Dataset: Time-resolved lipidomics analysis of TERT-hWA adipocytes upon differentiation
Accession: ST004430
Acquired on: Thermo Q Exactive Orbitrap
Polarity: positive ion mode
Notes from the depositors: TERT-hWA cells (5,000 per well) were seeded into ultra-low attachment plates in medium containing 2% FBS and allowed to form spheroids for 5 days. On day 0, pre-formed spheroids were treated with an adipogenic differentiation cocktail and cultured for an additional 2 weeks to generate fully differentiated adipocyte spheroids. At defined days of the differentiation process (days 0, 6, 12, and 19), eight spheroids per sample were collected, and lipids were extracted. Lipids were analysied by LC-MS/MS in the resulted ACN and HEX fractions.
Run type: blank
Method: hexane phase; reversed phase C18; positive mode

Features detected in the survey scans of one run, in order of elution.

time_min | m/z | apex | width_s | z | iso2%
20.39 | 384.347 | 4.9e4 | 13 | - | -
20.39 | 278.131 | 4.8e4 | 16 | - | -
20.39 | 308.207 | 4.7e4 | 73 | - | -
20.39 | 590.397 | 4.3e4 | 24 | - | -
20.43 | 828.793 | 1.8e5 | 14 | - | -
20.43 | 833.747 | 8.3e4 | 11 | - | -
20.43 | 306.243 | 7.8e4 | 1151 | - | -
20.43 | 896.799 | 7.1e4 | 332 | - | -
20.43 | 355.289 | 5.9e4 | 57 | - | -
20.48 | 641.839 | 9.5e4 | 965 | - | -
20.48 | 344.105 | 7.8e4 | 1247 | - | -
20.52 | 431.918 | 8.6e4 | 917 | - | -
20.52 | 330.300 | 5.2e4 | 46 | - | -
20.52 | 666.688 | 4.7e4 | 22 | - | -
20.52 | 389.346 | 4.6e4 | 46 | - | -
20.57 | 713.558 | 1.2e5 | 14 | - | -
20.57 | 827.791 | 7.9e4 | 11 | - | -
20.57 | 541.451 | 5.4e4 | 73 | - | -
20.57 | 832.241 | 4.6e4 | 27 | - | -
20.57 | 464.292 | 4.6e4 | 16 | - | -
20.61 | 735.540 | 1.9e5 | 16 | 1 | -
20.61 | 268.212 | 1.4e5 | 1086 | - | -
20.61 | 964.785 | 4.6e4 | 48 | - | -
20.66 | 888.802 | 1.6e5 | 22 | 1 | -
20.66 | 893.760 | 6.9e4 | 13 | - | -
20.66 | 317.305 | 5.1e4 | 78 | - | -
20.66 | 880.828 | 4.8e4 | 16 | - | -
20.71 | 694.833 | 8.1e4 | 941 | - | -
20.71 | 492.442 | 4.9e4 | 33 | - | -
20.71 | 288.181 | 4.6e4 | 51 | - | -
20.71 | 316.212 | 4.3e4 | 27 | - | -
20.79 | 926.816 | 1.5e5 | 33 | 1 | -
20.84 | 558.858 | 1.3e5 | 1035 | - | -
20.84 | 931.774 | 1.0e5 | 16 | 1 | -
20.84 | 883.717 | 9.2e4 | 16 | - | -
20.84 | 480.158 | 4.8e4 | 99 | - | -
20.84 | 356.389 | 4.5e4 | 102 | - | -
20.84 | 338.342 | 4.3e4 | 38 | - | -
20.84 | 610.626 | 4.3e4 | 13 | - | -
20.84 | 334.837 | 4.2e4 | 43 | - | -
20.89 | 372.136 | 5.9e4 | 175 | - | -
20.89 | 852.714 | 5.2e4 | 19 | - | -
20.89 | 352.983 | 4.6e4 | 27 | - | -
20.89 | 332.840 | 4.4e4 | 35 | - | -
20.93 | 576.369 | 5.2e4 | 30 | - | -
20.93 | 507.860 | 4.7e4 | 19 | - | -
20.93 | 787.842 | 4.5e4 | 56 | - | -
20.97 | 269.075 | 5.3e4 | 40 | - | -
20.97 | 429.844 | 5.2e4 | 27 | - | -
20.97 | 567.893 | 4.5e4 | 27 | - | -
20.97 | 268.199 | 3.8e4 | 32 | - | -
21.02 | 709.516 | 5.3e4 | 32 | - | -
21.02 | 332.331 | 5.1e4 | 333 | - | -
21.02 | 322.223 | 4.6e4 | 62 | - | -
21.02 | 305.246 | 4.2e4 | 27 | - | -
21.02 | 463.131 | 4.0e4 | 21 | - | -
21.02 | 497.832 | 3.8e4 | 24 | - | -
21.06 | 385.236 | 5.5e4 | 32 | - | -
21.06 | 504.363 | 5.5e4 | 102 | - | -
21.06 | 272.222 | 4.5e4 | 72 | - | -
21.11 | 462.147 | 7.5e4 | 173 | - | -
21.11 | 325.199 | 4.6e4 | 27 | - | -
21.11 | 332.916 | 4.2e4 | 19 | - | -
21.15 | 304.300 | 4.9e4 | 75 | - | -
21.15 | 258.170 | 4.7e4 | 45 | - | -
21.20 | 986.912 | 1.3e5 | 13 | 1 | -
21.20 | 928.833 | 9.2e4 | 56 | 1 | -
21.20 | 916.834 | 9.2e4 | 24 | - | -
21.20 | 355.282 | 5.0e4 | 21 | - | -
21.20 | 385.292 | 5.0e4 | 75 | - | -
21.20 | 352.234 | 4.9e4 | 105 | - | -
21.24 | 815.711 | 1.0e5 | 43 | 1 | -
21.24 | 777.813 | 5.8e4 | 213 | - | -
21.29 | 810.755 | 1.9e5 | 48 | 1 | -
21.29 | 286.202 | 4.6e4 | 27 | - | -
21.29 | 389.346 | 4.2e4 | 16 | - | -
21.29 | 701.256 | 3.7e4 | 29 | - | -
21.33 | 960.896 | 1.6e5 | 19 | 1 | -
21.33 | 946.881 | 1.1e5 | 13 | 1 | -
21.33 | 949.744 | 9.1e4 | 16 | - | -
21.33 | 918.850 | 7.3e4 | 11 | - | -
21.37 | 876.732 | 6.4e4 | 13 | - | -
21.37 | 562.521 | 5.0e4 | 53 | - | -
21.37 | 384.347 | 4.8e4 | 35 | - | -
21.37 | 514.876 | 4.8e4 | 105 | - | -
21.42 | 890.818 | 1.3e5 | 27 | 1 | -
21.42 | 616.816 | 9.1e4 | 1197 | - | -
21.42 | 368.292 | 5.1e4 | 21 | - | -
21.42 | 310.200 | 4.4e4 | 24 | - | -
21.46 | 389.254 | 5.9e4 | 148 | - | -
21.46 | 308.207 | 4.3e4 | 37 | - | -
21.51 | 362.759 | 5.9e4 | 21 | - | -
21.51 | 773.275 | 5.0e4 | 107 | - | -
21.51 | 260.149 | 4.1e4 | 21 | - | -
21.55 | 934.880 | 1.4e5 | 16 | 1 | -
21.55 | 880.821 | 1.2e5 | 29 | - | -
21.55 | 626.845 | 1.0e5 | 963 | - | -
21.55 | 920.866 | 7.9e4 | 11 | - | -
21.55 | 892.833 | 6.7e4 | 16 | - | -
21.55 | 577.520 | 5.7e4 | 21 | - | -
